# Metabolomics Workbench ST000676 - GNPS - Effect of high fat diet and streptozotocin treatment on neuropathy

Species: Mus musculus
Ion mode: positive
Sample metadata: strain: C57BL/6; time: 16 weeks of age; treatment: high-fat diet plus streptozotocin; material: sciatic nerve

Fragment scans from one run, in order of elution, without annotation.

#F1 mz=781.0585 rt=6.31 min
'732.5492','100'
'754.5311','85'
'184.0726','66'
'733.5666','63'
'755.5320','61'
'597.4844','48'
'721.4719','35'
'770.4839','28'
'721.5004','24'
'733.5317','15'
'722.4818','15'
'146.9848','14'
'755.5701','13'
'769.4619','12'
'696.4565','12'
'763.5809','10'
'645.4877','9'
'598.4742','8'
'597.4546','7'
'695.4799','7'
'733.6034','7'
'646.4935','7'
'769.4879','7'
'571.4634','6'
'597.5190','6'
'575.5107','5'
'185.0781','5'
'756.5350','5'

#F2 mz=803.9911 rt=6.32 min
'184.0742','100'
'618.5518','56'
'745.4764','46'
'621.4786','31'
'782.5699','27'
'783.5612','16'
'604.5482','15'
'688.6208','12'
'785.6299','12'
'745.5615','12'
'413.2680','10'
'621.5086','9'
'599.5063','8'
'785.6524','8'
'784.5494','7'
'801.9716','7'
'623.6112','7'
'758.5620','6'
'783.5925','6'
'262.2502','5'
'785.6765','4'
'641.6245','4'
'623.5550','4'
'587.5563','4'
'745.4316','4'
'786.5256','4'
'124.9991','4'
'313.2645','3'

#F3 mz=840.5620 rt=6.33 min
'840.5664','100'
'782.5685','84'
'655.5652','73'
'699.5338','54'
'184.0724','9'

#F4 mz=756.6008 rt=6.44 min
'184.0730','100'
'738.5864','74'
'576.5321','27'
'558.5275','21'
'754.5365','12'
'732.5520','11'
'262.2535','9'
'573.4724','5'
'185.0755','5'
'546.5218','4'
'276.2659','4'
'615.5073','4'

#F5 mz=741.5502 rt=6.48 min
'600.5050','100'
'599.4995','11'
'313.2723','6'
'314.2756','5'

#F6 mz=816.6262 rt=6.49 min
'631.5637','100'
'758.5677','82'
'675.5325','41'
'184.0723','10'
'389.3043','2'

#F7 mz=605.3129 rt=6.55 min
'605.3131','100'
'575.3035','30'
'117.0101','6'
'347.1735','2'
'403.2510','1'
'265.2610','1'
'441.2953','1'

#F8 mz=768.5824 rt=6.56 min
'627.5245','100'
'626.5220','18'
'625.5172','11'
'340.2921','6'
'339.2876','4'
'341.2950','3'
'709.4789','2'

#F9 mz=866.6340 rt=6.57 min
'681.5810','100'
'808.5851','45'
'184.0736','5'
'725.5460','3'

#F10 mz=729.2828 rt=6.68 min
'711.6027','100'
'549.5462','48'
'710.5903','32'
'264.2664','29'
'265.2718','17'
'548.5462','14'
'566.5467','13'
'567.5549','10'
'710.6292','10'
'548.5254','8'
'531.5228','8'
'530.5401','6'
'567.5352','5'
'532.5435','5'
'282.2758','4'
'283.2788','3'
'184.0796','3'
'184.0684','2'
'548.5699','2'
'533.5798','2'

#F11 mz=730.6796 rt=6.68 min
'589.5179','100'
'712.5953','11'
'550.5486','4'
'184.0735','3'
'265.2671','2'
'447.2826','2'

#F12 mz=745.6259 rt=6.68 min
'727.5919','100'
'565.5397','32'
'547.5271','28'
'184.0723','15'
'264.2688','8'
'604.5264','7'
'265.2724','6'
'564.5375','6'
'546.5266','5'
'535.5215','5'
'583.5492','3'
'549.5407','3'
'236.2382','3'
'734.5652','2'
'726.5910','2'

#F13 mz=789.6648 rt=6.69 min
'604.5349','100'
'731.6043','58'
'184.0732','12'
'603.5301','8'
'605.5466','4'

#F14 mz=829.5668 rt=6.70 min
'829.5751','100'
'184.0723','16'
'631.6204','6'
'472.2543','5'
'601.4984','4'
'811.6492','3'
'770.4695','3'
'770.5115','3'
'769.4904','3'
'547.2550','3'
'742.5760','2'
'656.5656','2'
'613.6093','2'
'811.6717','2'
'262.2450','2'
'710.4641','1'
'667.6588','1'
'649.6169','1'
'811.6970','1'
'644.5671','1'
'644.5922','1'
'601.5312','1'
'219.1691','1'
'465.3403','1'

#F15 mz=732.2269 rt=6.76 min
'184.0731','100'
'185.0766','6'
'591.5295','6'
'590.5255','4'
'713.6110','3'
'714.6016','3'
'125.0000','2'

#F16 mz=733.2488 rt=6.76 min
'184.0731','100'
'185.0751','12'
'714.5957','4'
'124.9995','3'

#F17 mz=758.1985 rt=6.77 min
'184.0729','100'
'185.0759','5'
'756.5422','5'
'740.6009','2'
'125.0014','2'

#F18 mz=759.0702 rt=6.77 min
'184.0724','100'
'756.5537','14'
'185.0758','12'
'734.5678','9'
'735.5632','8'
'757.5519','7'
'759.0648','6'
'124.9969','2'

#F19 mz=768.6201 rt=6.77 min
'627.5332','100'
'184.0730','64'
'760.5800','12'
'766.1283','3'

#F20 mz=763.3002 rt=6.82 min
'184.0727','100'
'185.0756','38'
'186.0769','23'
'124.9998','3'
'761.1588','3'
'187.0804','2'

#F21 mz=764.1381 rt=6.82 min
'184.0726','100'
'185.0755','42'
'186.0763','35'
'187.0800','5'
'124.9992','4'
'761.1589','3'
'760.5839','2'

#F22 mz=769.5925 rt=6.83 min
'628.5357','100'
'760.5815','95'
'761.5851','83'
'184.0718','36'
'627.5359','8'
'762.5882','4'
'185.0771','3'

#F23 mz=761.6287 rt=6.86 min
'184.0728','100'
'185.0752','38'
'759.1611','21'
'125.0002','9'
'184.9613','7'
'497.3420','5'
'184.8566','4'
'86.0981','4'
'496.3395','4'
'578.5218','3'
'505.3481','2'

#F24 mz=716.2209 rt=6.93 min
'575.5021','100'
'601.5099','34'
'184.0711','30'
'577.5298','26'
'339.3005','21'
'601.5411','13'
'699.4182','13'
'340.2865','12'
'577.5129','8'
'392.2875','7'
'341.3079','6'
'339.2849','6'
'325.2692','6'

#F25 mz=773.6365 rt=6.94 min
'611.5795','100'
'593.5682','68'
'184.0727','29'
'755.6143','18'
'610.5709','16'
'592.5609','11'
'575.5549','9'
'755.6439','7'
'576.5095','6'
'738.6235','5'
'185.0758','4'
'756.6352','4'
'574.5415','3'
'265.2717','3'
'264.2656','3'
'340.2936','3'
'339.2893','2'
'558.5530','2'
'309.2451','2'

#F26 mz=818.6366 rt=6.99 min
'633.5814','100'
'760.5856','89'
'677.5495','84'
'184.0730','12'

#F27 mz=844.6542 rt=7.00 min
'659.5964','100'
'786.6009','40'
'184.0736','5'
'703.5643','4'

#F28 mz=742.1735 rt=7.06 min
'724.6074','100'
'562.5552','54'
'550.5637','37'
'601.5241','37'
'627.5237','24'
'264.2791','20'
'278.2903','18'
'341.3037','16'
'532.5500','15'
'724.6456','14'
'544.5343','10'
'601.4937','8'
'562.5278','8'
'264.2599','8'
'578.5253','7'
'544.5596','6'
'287.2303','5'
'603.5397','5'
'282.2677','5'
'184.0806','4'
'722.3002','4'
'284.2952','3'

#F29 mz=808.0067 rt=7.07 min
'789.6436','100'
'627.5909','40'
'262.2527','14'
'263.2552','11'
'609.5829','11'
'645.6002','8'
'749.5860','7'
'184.0749','6'
'749.5160','5'
'626.5927','5'
'790.6501','3'
'625.5070','3'
'264.2728','3'
'265.2747','2'
'280.2624','2'

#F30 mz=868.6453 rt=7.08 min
'810.5981','100'
'683.5944','73'
'184.0722','10'

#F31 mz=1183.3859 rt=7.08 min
'1183.3843','100'
'1120.3551','42'
'1173.2565','12'
'1120.6893','10'
'1087.3402','9'
'1050.1947','9'
'937.1064','9'
'1123.7206','8'
'1177.7068','7'
'289.1510','7'
'993.6536','7'
'1139.3735','7'
'831.0323','4'
'588.3151','4'
'614.3323','4'
'1014.5671','4'
'713.4077','3'
'1177.3815','3'
'803.4060','3'
'1087.6744','3'
'887.5767','3'
'402.2376','2'
'716.3835','2'
'1121.0206','2'
'1139.7056','2'
'996.5454','2'
'781.4908','2'
'826.4860','2'

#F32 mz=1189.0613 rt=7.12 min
'1183.3816','100'
'1120.3583','32'
'1183.7153','24'
'1189.0507','9'
'1120.6956','8'
'993.6423','7'
'1050.1918','7'
'1173.2638','6'
'1087.3363','6'
'1177.7212','6'
'1184.0510','5'
'937.1114','5'
'614.3253','4'
'289.1502','4'
'588.3113','3'
'1123.7302','3'
'887.5731','3'
'831.0301','3'
'1014.5612','3'
'1139.3832','2'
'915.4988','2'
'1177.6851','2'

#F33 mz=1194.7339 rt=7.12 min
'1183.3850','100'
'1120.3628','36'
'1183.7125','25'
'1189.0602','11'
'1120.6967','11'
'1173.2531','10'
'1177.7159','9'
'1087.3346','7'
'1050.1923','7'
'1139.3683','7'
'289.1508','5'
'1178.0508','5'
'937.1027','5'
'1189.3953','4'
'1087.6779','4'
'1123.7025','4'
'887.5752','4'
'1014.5645','4'
'1177.3687','3'
'993.6484','2'
'831.0411','2'
'937.1330','2'
'1050.6765','2'
'588.3226','2'
'1184.0164','2'

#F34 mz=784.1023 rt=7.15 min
'184.0730','100'
'642.5390','36'
'600.4898','32'
'724.5069','28'
'578.5116','28'
'621.5948','20'
'642.5632','19'
'766.6224','18'
'642.5833','17'
'774.6071','15'
'600.5119','13'
'577.5253','12'
'621.6240','12'
'724.5343','11'
'643.5328','9'
'600.5650','9'
'577.5044','8'
'339.2846','8'
'603.5978','7'
'604.5518','7'
'599.4863','7'
'146.9842','7'
'759.6371','6'
'185.0754','6'
'725.5015','6'
'125.0011','5'
'586.5580','5'
'774.5816','4'

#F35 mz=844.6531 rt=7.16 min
'659.5960','100'
'786.5996','21'
'184.0724','3'

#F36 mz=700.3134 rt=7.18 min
'311.2568','100'
'313.2713','93'
'390.2647','59'
'559.4955','57'
'390.2848','39'
'559.5247','36'
'388.2627','29'
'337.2699','22'
'309.2385','21'
'364.2470','17'
'364.2591','17'
'339.2986','17'
'311.2784','16'
'460.2824','13'
'219.2025','9'
'434.2579','6'

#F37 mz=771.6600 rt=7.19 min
'630.5522','100'
'184.0723','53'
'629.5441','8'
'185.0769','6'
'754.6229','5'

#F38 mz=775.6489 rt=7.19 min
'184.0725','100'
'578.5216','89'
'596.5318','33'
'313.2738','31'
'339.2892','30'
'185.0755','29'
'340.2920','26'
'314.2772','23'
'577.5197','21'
'757.6272','12'
'773.1299','11'
'595.5319','9'
'758.5872','5'
'124.9988','4'

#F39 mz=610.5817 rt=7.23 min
'592.5654','100'
'610.5757','89'
'264.2691','34'
'574.5584','26'
'562.5621','11'
'283.2635','10'
'252.2702','7'
'282.2780','4'
'575.4944','4'
'311.2946','3'
'59.0634','2'

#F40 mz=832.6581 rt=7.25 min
'774.5984','100'
'832.6594','51'
'184.0727','10'
'814.6550','10'
'652.6040','4'
'647.5907','2'

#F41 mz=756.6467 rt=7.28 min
'738.6248','100'
'576.5714','58'
'594.5820','30'
'264.2693','27'
'558.5628','13'
'615.5624','7'
'587.5413','7'
'282.2794','3'
'265.2730','3'
'575.5634','2'
'560.5795','2'

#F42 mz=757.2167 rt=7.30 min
'738.6189','100'
'739.6245','77'
'576.5715','52'
'264.2678','42'
'577.5742','32'
'558.5566','17'
'594.5794','13'
'559.5520','9'
'265.2702','7'
'587.5369','7'
'595.5685','5'
'588.5320','4'
'282.2805','4'
'560.5734','4'
'746.6012','3'
'184.0731','3'
'595.5961','3'
'546.5739','2'

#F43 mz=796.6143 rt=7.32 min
'796.6121','100'
'655.5627','30'
'184.0727','10'
'778.6516','1'

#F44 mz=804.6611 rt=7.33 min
'746.6039','100'
'417.3359','49'
'663.5677','25'
'388.2608','20'
'184.0728','13'
'415.3174','10'
'390.2784','4'
'540.3478','4'
'389.3047','2'

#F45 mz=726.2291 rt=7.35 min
'339.2868','100'
'388.2631','33'
'390.2687','16'
'337.2753','15'
'585.5252','14'
'585.5500','14'
'388.2442','14'
'335.2586','11'

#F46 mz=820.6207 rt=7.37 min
'820.6276','100'
'762.5986','73'
'184.0721','16'
'802.6554','3'
'679.5638','2'

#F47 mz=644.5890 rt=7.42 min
'644.5974','100'
'264.2665','27'
'626.5820','20'
'614.5821','7'
'614.5643','3'
'262.2686','3'
'262.2501','3'
'626.6209','2'
'252.2646','2'
'282.2771','1'
'82.0698','1'

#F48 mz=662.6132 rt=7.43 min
'662.6091','100'
'644.5969','71'
'626.5860','26'
'309.2823','18'
'264.2725','11'
'614.5861','11'
'262.2572','3'
'282.2819','2'
'311.2897','2'
'262.2410','2'
'338.3372','2'

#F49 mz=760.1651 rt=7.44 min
'184.0735','100'
'741.6329','8'
'563.5434','5'
'758.1550','3'
'185.0762','3'
'579.5820','2'
'605.5728','2'
'124.9984','2'

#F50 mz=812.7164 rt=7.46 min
'184.0735','100'
'185.0765','29'
'794.6603','16'
'810.0797','8'
'125.0003','4'

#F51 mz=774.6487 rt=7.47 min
'612.5880','100'
'184.0732','63'
'594.5780','60'
'633.5706','25'
'605.5504','11'
'339.2894','5'
'576.5704','4'
'185.0748','3'
'577.5206','2'
